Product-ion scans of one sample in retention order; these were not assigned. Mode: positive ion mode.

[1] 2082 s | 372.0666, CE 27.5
strong (>30%): 59.9310 90.9772 97.0054 97.0081 98.9847 166.9171 174.9925 178.2171 240.0198 250.9996 285.3518 327.0788

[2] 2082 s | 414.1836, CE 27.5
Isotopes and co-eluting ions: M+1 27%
strong (>30%): 65.9727 327.0789
medium (5-30%): 58.9939 65.9709 70.0731 72.0086 90.9773 97.0058 97.0090 98.9911 109.1405 139.1348 154.8690 158.1986 164.9211 201.7867 220.9349 239.0207 278.9017 353.0670 369.1243

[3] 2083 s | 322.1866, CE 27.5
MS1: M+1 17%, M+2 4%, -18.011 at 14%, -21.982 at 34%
strong (>30%): 92.1212 97.0052 97.0080 157.0499 180.8951 187.0967 223.0177 243.9855 252.3178 257.9715 311.1310

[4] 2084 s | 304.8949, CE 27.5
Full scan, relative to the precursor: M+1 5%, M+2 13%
strong (>30%): 90.9773
medium (5-30%): 97.0084 164.9209

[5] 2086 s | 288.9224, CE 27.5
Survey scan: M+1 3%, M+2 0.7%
strong (>30%): 90.9773
medium (5-30%): 220.9350

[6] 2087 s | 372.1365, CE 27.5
strong (>30%): 51.0569 73.0624 90.9773 97.0079 98.9847 130.1580 164.9207 174.9926 227.2053 229.0807 284.0294 327.0791 333.7532

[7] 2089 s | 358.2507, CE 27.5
strong (>30%): 91.0549 149.0238 164.9208 222.8797
medium (5-30%): 90.9773 96.0623 97.0056 97.0085 128.0452 199.2498 205.0861 209.0808 214.1566 215.0833 221.9387 232.9083 234.9499 271.1467 280.7396 334.8192 347.4052

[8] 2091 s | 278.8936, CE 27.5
strong (>30%): 80.9485 149.0236
medium (5-30%): 57.0707 90.9773 164.9208 167.0343 191.0705 209.0810

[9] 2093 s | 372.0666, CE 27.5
strong (>30%): 66.0171 97.0074 174.9926
medium (5-30%): 54.9205 59.0156 66.0153 77.9519 82.9454 98.9848 115.1342 131.8280 159.0415 172.7892 263.9272 322.9747 327.0790 363.7447

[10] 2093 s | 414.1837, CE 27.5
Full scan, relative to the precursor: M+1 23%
strong (>30%): 80.9486 90.9773 97.0086 164.9209 220.9352 278.9007 286.9500 327.0783 369.1242 383.1429
medium (5-30%): 50.0685 52.0573 70.0764 311.3687

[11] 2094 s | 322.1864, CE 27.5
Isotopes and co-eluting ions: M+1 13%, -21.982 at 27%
strong (>30%): 78.9537 90.9774 97.0067 109.9204 127.0560 162.0957 180.8945 187.0970

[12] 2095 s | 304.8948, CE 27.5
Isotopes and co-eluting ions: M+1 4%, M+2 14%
strong (>30%): 90.9773
medium (5-30%): 97.0080 164.9209

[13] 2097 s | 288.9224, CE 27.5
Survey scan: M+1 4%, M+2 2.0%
strong (>30%): 90.9773
medium (5-30%): 220.9349

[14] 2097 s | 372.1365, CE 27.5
strong (>30%): 90.9772 97.0067 98.9848 164.9208 174.9926 251.0005 327.0786
medium (5-30%): 156.8776 193.1815 212.8358 214.0276 227.9389 257.8258 292.9370 329.8773

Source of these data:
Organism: Homo sapiens
Instrument: Thermo Q Exactive Orbitrap
Material: Adipocyte spheroids
Strain: TERT-hWA
Extract: ACN phase
Treatment: adipogenic differentiation cocktail
Time: day 6
Method: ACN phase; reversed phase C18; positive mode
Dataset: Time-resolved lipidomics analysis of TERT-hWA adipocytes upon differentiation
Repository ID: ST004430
